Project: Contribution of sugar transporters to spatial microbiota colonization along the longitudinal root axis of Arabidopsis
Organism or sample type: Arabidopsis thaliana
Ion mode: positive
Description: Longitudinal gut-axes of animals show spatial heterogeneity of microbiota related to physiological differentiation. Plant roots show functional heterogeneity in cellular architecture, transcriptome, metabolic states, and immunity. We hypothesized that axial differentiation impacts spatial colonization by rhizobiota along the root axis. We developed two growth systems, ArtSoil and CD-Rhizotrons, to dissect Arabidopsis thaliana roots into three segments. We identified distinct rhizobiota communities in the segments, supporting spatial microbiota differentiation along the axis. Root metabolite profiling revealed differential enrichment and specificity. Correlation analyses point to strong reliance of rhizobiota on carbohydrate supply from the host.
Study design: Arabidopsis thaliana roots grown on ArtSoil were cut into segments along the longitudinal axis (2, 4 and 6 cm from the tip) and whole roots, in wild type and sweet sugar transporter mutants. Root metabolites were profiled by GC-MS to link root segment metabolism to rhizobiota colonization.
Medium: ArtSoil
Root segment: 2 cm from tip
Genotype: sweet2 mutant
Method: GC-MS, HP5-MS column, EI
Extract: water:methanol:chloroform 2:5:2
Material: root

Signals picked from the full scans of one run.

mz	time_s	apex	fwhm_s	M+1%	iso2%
271.1	795	2.3e3	2	-	-
248.0	795	2.2e3	1	-	-
88.0	795	1.9e3	3	-	-
232.0	795	1.9e3	2	-	-
315.1	795	1.6e3	2	-	-
100.0	795	1.4e4	2	-	-
301.1	795	1.4e4	1	33	19
419.2	795	1.2e4	1	43	19
221.1	795	9.9e3	2	24	14
346.2	795	8.5e3	1	-	-
244.1	795	8.2e3	2	-	-
291.1	795	8.1e3	2	-	-
330.1	795	7.1e3	1	-	-
278.1	795	6.8e3	2	-	-
112.0	795	6.7e3	2	-	-
212.1	795	5.6e3	2	-	-
347.1	795	5.1e3	1	32	-
143.0	795	5.0e3	2	-	-
174.0	795	4.9e3	3	-	-
231.1	795	4.5e3	2	-	-
201.1	795	4.4e3	2	-	-
331.1	795	4.2e3	2	-	-
135.0	795	4.1e3	3	-	-
279.1	795	4.0e3	2	23	-
159.0	795	3.5e3	2	-	-
163.0	795	3.2e3	2	18	30
99.0	795	2.6e3	4	-	-
83.0	795	2.5e3	2	-	-
276.1	795	2.3e3	1	-	-
98.0	795	2.3e3	2	-	-
81.0	795	2.0e3	3	-	-
261.1	795	2.0e3	2	-	-
90.0	795	1.9e3	3	-	-
242.1	795	1.6e3	2	-	-
262.0	795	1.6e3	4	-	-
154.0	796	7.0e3	2	-	-
102.0	796	6.8e3	2	-	-
89.0	796	6.3e3	2	-	-
422.2	796	6.1e3	2	41	24
175.0	796	5.5e3	2	-	-
153.0	796	3.4e3	2	-	-
142.0	796	3.1e3	2	-	-
395.2	796	2.5e3	2	-	-
170.0	796	2.4e3	2	-	-
185.0	796	2.4e3	2	-	-
293.1	796	2.0e3	2	31	-
272.0	796	1.8e3	2	-	-
146.1	796	1.5e4	2	-	-
101.0	796	1.3e4	2	-	-
171.0	796	1.4e4	2	-	-
91.0	796	2.5e3	3	-	-
93.0	796	2.4e3	3	-	-
63.0	796	1.6e3	4	-	-
257.1	798	2.6e3	2	-	-
217.1	801	5.8e3	2	-	-
271.2	802	2.4e3	2	25	9
295.0	803	2.2e3	2	29	22
351.2	803	2.0e3	2	39	19
305.1	804	2.6e3	2	-	-
217.1	805	1.0e4	2	21	13
334.1	805	1.6e3	2	-	-
205.1	805	1.2e4	2	22	-
394.1	805	3.4e3	2	41	29
333.1	805	2.5e3	2	-	-
189.0	805	2.4e3	2	-	-
319.1	805	2.1e3	2	-	-
161.1	805	5.1e3	2	16	-
116.0	806	1.1e4	2	-	-
101.0	806	4.3e3	3	-	-
104.0	806	2.2e3	3	-	-
88.0	806	1.9e3	3	-	-
145.0	806	1.8e3	2	-	-
292.1	806	1.7e3	2	-	-
243.0	807	1.9e3	2	-	-
304.1	807	1.9e3	2	-	-
97.0	809	3.1e3	3	-	-
259.1	809	1.2e4	2	25	12
231.1	809	6.6e3	4	-	-
349.2	809	9.6e3	2	34	17
187.0	810	2.6e3	3	-	-
186.1	810	8.1e3	2	-	-
293.1	811	9.7e3	2	-	-
307.1	811	1.4e4	2	28	14
221.1	811	8.4e3	2	20	15
305.1	811	5.8e3	2	-	-
294.1	811	4.3e3	2	24	9
511.2	811	3.9e3	2	44	30
319.1	811	1.4e4	2	32	18
191.0	811	7.8e3	3	-	-
395.2	811	7.2e3	2	40	14
393.1	811	5.5e3	2	-	-
306.1	811	3.9e3	2	-	-
277.1	811	3.8e3	2	-	-
190.0	811	3.3e3	2	-	-
421.1	811	2.6e3	2	37	-
379.1	811	1.9e3	2	-	-
117.0	811	1.5e4	5	-	-
189.0	811	1.2e4	2	-	-
322.1	811	3.7e3	2	-	-
192.0	811	2.0e3	3	-	-
220.1	811	2.2e3	2	-	-
192.9	812	2.2e3	3	-	-
266.1	812	2.2e3	2	-	-
101.0	812	1.2e4	4	-	-
387.1	812	7.1e3	1	30	-
341.1	812	5.0e3	3	38	-
328.1	812	4.9e3	2	-	-
241.0	812	4.3e3	1	28	-
314.1	812	3.8e3	2	-	-
389.1	812	2.9e3	2	33	16
283.0	812	1.8e3	2	25	-
194.9	812	1.7e3	2	-	-
313.0	812	1.7e3	1	-	-
445.2	812	1.2e4	1	33	23
370.1	812	1.0e4	1	37	20
211.0	812	9.3e3	3	-	-
256.0	812	6.7e3	2	-	-
373.1	812	4.4e3	1	35	26
225.0	812	3.4e3	2	-	-
285.0	812	3.1e3	2	21	22
298.1	812	1.9e3	1	-	-
209.0	812	1.8e3	2	-	-
343.1	812	1.5e3	3	-	-
87.0	813	3.5e3	4	-	-
392.1	813	1.9e3	2	-	-
135.0	813	4.2e3	4	-	-
89.0	813	3.0e3	5	-	-
90.0	813	2.8e3	2	-	-
276.0	813	1.8e3	2	-	-
304.1	813	1.7e3	3	-	-
132.0	813	1.5e4	2	-	-
188.1	813	1.5e4	2	-	-
146.1	813	1.2e4	1	-	-
228.1	813	1.1e4	2	-	-
154.1	813	8.2e3	2	-	-
173.1	813	8.1e3	2	-	-
231.1	813	7.5e3	2	-	-
84.0	813	7.3e3	2	-	-
113.0	813	7.0e3	3	-	-
172.1	813	6.5e3	2	-	-
144.0	813	6.4e3	2	-	-
112.0	813	6.1e3	2	-	-
102.0	813	4.7e3	3	-	-
70.0	813	3.5e3	3	-	-
141.0	813	3.4e3	2	-	-
200.0	813	3.0e3	2	-	-
162.0	813	2.9e3	2	-	-
151.0	813	2.3e3	4	-	-
239.0	813	1.8e3	2	-	-
260.1	813	1.7e3	2	-	-
68.0	813	1.6e3	3	-	-
72.1	814	1.3e4	2	-	-
216.1	814	1.2e4	2	-	-
244.1	814	1.1e4	2	-	-
76.0	814	9.4e3	4	-	-
83.1	814	9.1e3	2	-	-
344.2	814	8.6e3	2	-	-
272.1	814	8.5e3	2	-	-
258.1	814	8.5e3	2	-	-
140.0	814	8.4e3	2	-	-
291.1	814	6.2e3	2	-	-
220.1	814	5.2e3	2	-	-
61.0	814	4.9e3	3	-	-
150.0	814	4.6e3	5	-	-
202.1	814	4.5e3	2	-	-
86.0	814	4.4e3	2	-	-
98.0	814	4.1e3	2	-	-
174.0	814	4.0e3	2	-	-
183.0	814	3.6e3	2	-	-
119.0	814	3.6e3	5	-	-
214.0	814	3.3e3	2	-	-
99.1	814	3.3e3	3	-	-
213.0	814	3.2e3	2	-	-
167.0	814	3.1e3	2	-	-
153.0	814	3.0e3	2	-	-
329.1	814	2.4e3	3	-	-
160.0	814	2.4e3	2	-	-
186.0	814	2.3e3	2	-	-
212.0	814	2.0e3	4	-	-
185.0	814	2.0e3	3	-	-
187.0	814	1.9e3	3	-	-
111.0	814	1.8e3	2	-	-
82.0	814	1.7e3	2	-	-
201.0	814	1.6e3	2	-	-
118.0	814	2.9e3	5	-	-
346.1	814	2.5e3	3	-	-
170.0	814	1.6e3	3	-	-
163.0	814	2.7e3	5	-	-
215.0	814	2.1e3	3	-	-
81.0	814	1.9e3	3	-	-
191.1	814	1.4e4	1	19	-
143.0	814	5.1e3	3	-	-
169.0	814	4.9e3	2	-	-
331.1	814	4.6e3	2	-	-
345.1	814	3.4e3	3	-	-
318.1	814	2.1e3	2	-	-
177.0	814	1.8e3	3	-	-
305.1	815	1.3e4	1	31	-
255.0	815	2.6e3	3	-	-
271.0	815	1.6e3	3	-	-
332.1	815	1.7e3	3	-	-
253.0	815	7.2e3	2	-	-
254.0	815	2.5e3	2	-	-
309.1	815	1.7e3	2	29	23
307.1	817	5.5e3	2	35	-
189.0	817	6.7e3	2	-	-
333.1	817	5.8e3	2	33	18
277.1	817	3.4e3	2	-	-
85.1	819	6.3e3	2	-	-
71.1	819	7.8e3	3	-	-
99.1	820	3.1e3	3	-	-
199.0	821	1.7e3	3	-	-
201.1	821	4.6e3	2	-	-
152.0	821	2.3e3	2	-	-
66.9	821	2.3e3	20	-	-
317.1	821	6.2e3	2	24	-
251.0	821	2.1e3	2	-	-
295.1	821	1.0e4	1	30	12
221.0	821	3.7e3	2	-	-
220.0	821	2.0e3	2	-	-
247.1	821	5.2e3	2	21	13
257.1	821	3.1e3	3	-	-
188.0	822	3.3e3	2	-	-
174.0	824	1.6e3	2	-	-
217.1	825	1.5e4	2	-	-
204.1	825	3.5e3	2	-	-
276.0	825	2.9e3	2	-	-
307.1	825	5.5e3	2	25	15
305.1	825	4.9e3	2	34	-
333.1	825	3.8e3	2	35	20
277.1	825	3.6e3	2	-	-
331.1	825	2.2e3	2	-	-
205.0	825	5.7e3	2	24	-
189.0	825	4.5e3	2	-	-
65.0	829	2.0e3	3	-	-
121.0	829	6.5e3	2	11	-
120.0	829	6.3e3	2	-	-
93.0	829	2.7e3	3	-	-
214.1	830	9.5e3	2	19	-
91.0	830	3.0e3	3	-	-
94.0	830	1.6e3	2	-	-
219.1	830	2.1e3	2	-	-
228.0	830	2.0e3	2	-	-
216.0	830	1.7e3	2	-	-
154.0	830	1.5e3	2	-	-
128.1	831	1.2e4	2	-	-
244.1	831	1.1e4	2	-	-
172.1	831	3.7e3	2	-	-
245.1	831	3.4e3	2	-	-
218.1	831	3.3e3	2	-	-
82.0	831	2.2e3	2	-	-
258.1	831	6.0e3	2	26	16
156.0	831	2.5e3	2	-	-
302.1	831	2.1e3	2	27	21
451.2	831	1.6e3	2	43	22
392.1	831	2.5e3	4	40	24
186.0	831	1.9e3	2	-	-
346.1	831	1.8e3	2	-	-
206.0	832	2.3e3	3	-	-
255.0	832	1.8e3	2	-	-
325.0	833	1.1e4	2	36	-
205.0	833	5.6e3	4	-	-
461.0	833	3.6e3	2	39	17
399.0	833	3.0e3	2	43	-
359.0	833	2.3e3	2	-	-
295.1	833	1.4e4	2	31	20
327.0	833	8.0e3	2	31	24
191.0	833	5.9e3	3	24	-
265.0	833	5.4e3	2	30	-
339.0	833	3.8e3	2	-	-
279.0	833	3.2e3	2	-	-
249.0	833	3.0e3	2	-	-
250.9	833	2.5e3	2	-	-
340.0	833	2.0e3	2	-	-
267.0	833	1.4e4	2	31	19
475.0	833	1.1e4	2	49	-
459.0	833	1.1e4	2	49	-
415.0	833	6.6e3	2	40	23
489.1	833	4.4e3	2	-	-
477.0	833	4.1e3	2	36	18
384.9	833	3.8e3	2	40	-
413.1	833	3.7e3	2	-	-
145.0	833	3.1e3	2	-	-
193.0	833	3.0e3	2	-	-
490.1	833	2.7e3	2	-	-
473.0	833	1.9e3	2	43	-
383.0	833	1.8e3	2	-	-
414.0	833	1.7e3	2	-	-
444.9	833	1.6e3	2	44	-
387.0	834	2.0e3	2	-	-
310.9	834	1.8e3	2	34	-
491.0	834	1.7e3	2	37	21
299.0	835	3.7e3	2	34	-
226.9	835	1.9e3	2	-	-
305.1	835	1.9e3	2	-	-
230.0	835	1.7e3	2	-	-
270.0	835	2.5e3	2	-	-
315.0	835	1.8e3	2	33	-
246.1	836	3.2e3	2	-	-
193.0	837	2.9e3	2	-	-
191.1	838	1.2e4	2	22	-
174.0	838	1.7e3	2	-	-
142.0	838	2.9e3	4	-	-
157.0	839	3.1e3	3	-	-
256.1	840	1.5e3	2	-	-
117.0	840	8.5e3	3	-	-
293.1	840	1.7e3	2	-	-
292.1	840	4.6e3	2	-	-
333.1	840	6.9e3	2	36	18
219.0	840	2.7e3	4	-	-
169.0	840	1.6e3	3	-	-
133.0	840	1.1e4	3	-	-
143.0	840	5.1e3	2	-	-
257.0	841	1.2e4	2	25	26
183.0	841	1.2e4	2	-	-
129.1	841	9.4e3	2	-	-
217.1	841	9.4e3	4	-	-
221.1	841	7.6e3	3	-	-
67.0	841	5.1e3	2	-	-
285.0	841	4.6e3	2	26	28
229.1	841	4.1e3	2	-	-
185.0	841	3.8e3	2	-	-
319.1	841	3.7e3	2	27	26
303.1	841	3.6e3	2	32	-
301.0	841	3.5e3	2	32	-
222.0	841	2.5e3	3	-	-
99.0	841	2.4e3	3	-	-
190.0	841	2.3e3	3	-	-
331.1	841	2.1e3	1	-	-
245.1	841	2.1e3	3	-	-
171.0	841	1.9e3	3	-	-
232.0	841	1.9e3	2	-	-
141.0	841	1.8e3	3	-	-
111.0	841	1.7e3	2	-	-
465.2	841	1.4e4	2	42	25
305.1	841	1.1e4	2	31	17
231.1	841	6.5e3	2	-	-
115.0	841	4.2e3	3	-	-
215.0	841	3.9e3	2	24	-
218.0	841	3.0e3	4	-	-
163.0	841	2.1e3	2	-	-
233.0	841	1.6e3	2	-	-
242.2	844	1.9e3	2	-	-
146.1	845	5.3e3	1	-	-
262.1	845	2.1e3	2	-	-
257.1	845	2.0e3	2	-	-
66.9	845	2.3e3	6	-	-
256.2	845	2.1e3	2	-	-
144.0	845	1.9e3	2	-	-
95.0	845	1.7e3	2	-	-
132.0	845	9.3e3	2	-	-
160.1	845	8.7e3	2	20	7
129.0	845	8.4e3	2	-	-
145.0	845	5.3e3	2	-	-
346.2	845	3.2e3	2	36	-
201.1	845	2.4e3	2	-	-
159.0	845	1.6e3	2	-	-
300.2	845	1.6e3	2	-	-
191.0	845	4.0e3	4	-	-
119.0	845	2.5e3	4	-	-
204.1	846	6.1e3	2	-	-
437.2	846	1.6e3	2	46	-
218.1	846	4.5e3	3	-	-
205.1	846	2.1e3	4	-	-
118.0	846	4.7e3	4	-	-
209.1	846	3.5e3	3	-	-
224.1	846	3.1e3	2	-	-
231.0	847	2.6e3	3	-	-
219.1	847	3.1e3	3	-	-
292.1	847	9.7e3	2	30	14
333.1	847	8.8e3	2	30	15
305.1	847	3.2e3	3	30	24
277.1	848	1.7e3	3	-	-
146.1	850	4.9e3	2	-	-
316.0	852	2.1e3	2	-	-
173.0	852	1.6e3	2	-	-
379.1	856	2.9e3	2	28	14
146.1	856	8.3e3	3	-	-
217.1	857	1.3e4	4	-	-
218.1	857	5.3e3	4	-	-
190.0	857	3.3e3	2	-	-
219.0	857	3.2e3	6	-	-
215.0	857	2.8e3	2	-	-
103.0	857	1.4e4	3	15	-
117.0	857	1.4e4	2	-	-
89.0	857	1.2e4	2	-	-
189.0	857	7.4e3	2	-	-
101.0	857	7.3e3	3	-	-
204.1	857	7.1e3	2	-	-
156.0	857	5.0e3	2	-	-
264.1	857	4.7e3	2	-	-
119.0	857	3.7e3	3	-	-
163.0	857	3.6e3	2	-	-
272.0	857	2.9e3	2	-	-
228.0	857	2.8e3	2	-	-
229.0	857	2.6e3	2	-	-
233.0	857	2.5e3	2	-	-
203.0	857	2.3e3	3	-	-
234.0	857	2.3e3	2	-	-
261.0	857	2.0e3	2	-	-
